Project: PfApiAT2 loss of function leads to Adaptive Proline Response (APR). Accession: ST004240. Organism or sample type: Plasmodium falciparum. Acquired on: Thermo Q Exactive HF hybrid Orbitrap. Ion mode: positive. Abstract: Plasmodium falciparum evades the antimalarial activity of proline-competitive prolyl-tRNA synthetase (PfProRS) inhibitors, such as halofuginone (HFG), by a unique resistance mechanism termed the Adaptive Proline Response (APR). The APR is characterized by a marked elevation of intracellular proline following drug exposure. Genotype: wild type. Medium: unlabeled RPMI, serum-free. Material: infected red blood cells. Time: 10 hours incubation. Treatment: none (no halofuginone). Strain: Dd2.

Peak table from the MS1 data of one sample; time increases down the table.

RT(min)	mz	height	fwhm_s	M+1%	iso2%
14.97	75.100	9.9e5	4	-	-
14.98	72.081	5.9e5	10	-	-
14.98	797.159	3.2e5	2	-	-
14.99	118.086	1.0e6	3	-	-
14.99	187.219	2.9e5	3	-	-
14.99	124.087	2.8e5	2	-	-
15.00	102.128	1.5e6	2	-	-
15.00	186.213	5.5e5	12	-	-
15.00	757.349	3.5e5	2	-	-
15.01	75.100	8.4e5	1	-	-
15.02	129.139	1.8e6	8	-	-
15.03	124.087	2.7e5	5	-	-
15.03	187.218	2.4e5	2	-	-
15.03	118.086	1.0e6	5	-	-
15.03	102.128	1.4e6	1	-	-
15.04	757.198	2.6e5	2	-	-
15.06	239.106	4.2e5	3	-	-
15.06	104.107	3.4e5	5	-	-
15.07	102.128	1.5e6	2	-	-
15.07	72.081	6.2e5	3	-	-
15.09	129.139	1.7e6	5	-	-
15.12	129.139	1.7e6	2	-	-
15.12	118.086	9.9e5	6	-	-
15.13	72.081	5.7e5	4	-	-
15.13	187.218	2.7e5	3	-	-
15.14	186.213	6.2e5	12	-	-
15.15	129.139	1.6e6	2	-	-
15.15	112.112	4.2e5	35	-	-
15.15	187.218	3.0e5	2	-	-
15.17	118.065	6.7e5	18	-	-
15.18	186.214	5.3e5	6	-	-
15.19	118.086	9.4e5	3	-	-
15.22	187.218	3.0e5	5	-	-
15.23	72.081	5.6e5	7	8	-
15.23	124.087	3.0e5	7	-	-
15.24	129.139	1.8e6	5	-	-
15.24	125.986	1.0e6	121	-	-
15.26	187.218	2.8e5	3	-	-
15.27	118.065	6.8e5	8	-	-
15.27	129.139	1.6e6	1	-	-
15.27	102.128	1.4e6	3	-	-
15.28	186.213	5.9e5	9	-	-
15.30	72.081	5.5e5	2	-	-
15.31	118.086	9.7e5	6	-	-
15.32	187.218	2.5e5	2	-	-
15.34	75.100	1.0e6	3	-	-
15.34	107.070	3.5e5	48	-	-
15.35	118.086	9.4e5	2	-	-
15.36	112.112	3.6e5	14	-	-
15.36	187.218	2.7e5	1	-	-
15.38	187.218	2.8e5	2	-	-
15.39	72.081	5.6e5	5	-	-
15.39	124.087	3.0e5	19	-	-
15.39	118.086	1.1e6	3	-	-
15.41	186.213	5.6e5	11	-	-
15.42	118.086	9.1e5	1	-	-
15.44	118.086	1.1e6	2	-	-
15.44	75.100	1.0e6	7	-	-
15.44	187.218	2.6e5	3	-	-
15.46	187.218	2.6e5	2	-	-
15.48	186.213	5.6e5	12	-	-
15.49	102.128	1.6e6	18	-	-
15.49	118.065	6.3e5	6	-	-
15.49	187.218	2.7e5	4	-	-
15.51	214.098	3.9e5	110	-	-
15.51	118.086	9.6e5	2	-	-
15.52	72.081	5.4e5	3	-	-
15.54	186.213	6.0e5	12	-	-
15.54	214.079	3.8e5	59	-	-
15.55	118.086	1.1e6	1	-	-
15.56	187.218	2.7e5	2	-	-
15.57	75.100	9.2e5	2	-	-
15.60	72.081	5.0e5	4	-	-
15.62	75.100	9.8e5	3	-	-
15.62	187.218	2.8e5	4	-	-
15.64	75.100	8.8e5	2	-	-
15.66	72.081	5.3e5	3	-	-
15.67	102.128	1.6e6	5	-	-
15.68	187.218	2.7e5	5	-	-
15.69	124.087	2.9e5	5	-	-
15.69	118.086	1.0e6	1	-	-
15.70	75.100	8.6e5	1	-	-
15.70	757.400	2.3e5	2	-	-
15.71	186.213	6.0e5	10	-	-
15.71	214.081	2.8e5	2	-	-
15.71	129.139	1.6e6	8	-	-
15.72	118.086	1.0e6	1	-	-
15.72	118.065	6.4e5	15	-	-
15.74	125.986	8.0e5	2	-	-
15.75	72.081	5.5e5	17	-	-
15.76	118.086	1.0e6	3	-	-
15.76	107.070	3.5e5	17	-	-
15.77	124.087	3.2e5	4	-	-
15.79	125.986	8.8e5	6	-	-
15.79	187.218	2.7e5	1	-	-
15.81	102.128	1.6e6	2	-	-
15.81	118.086	1.0e6	3	-	-
15.81	186.213	6.1e5	7	-	-
15.84	124.087	2.8e5	3	-	-
15.84	118.086	1.1e6	5	-	-
15.85	129.139	1.6e6	8	-	-
15.85	75.100	9.9e5	3	-	-
15.86	187.218	2.6e5	5	-	-
15.87	124.087	2.9e5	3	-	-
15.88	118.065	7.2e5	11	-	-
15.88	182.985	1.4e6	24	-	-
15.89	100.112	2.7e5	25	-	-
15.90	187.218	2.9e5	2	-	-
15.92	129.139	1.6e6	6	-	-
15.92	118.086	1.0e6	2	-	-
15.94	118.086	1.1e6	3	-	-
15.94	187.218	2.7e5	2	-	-
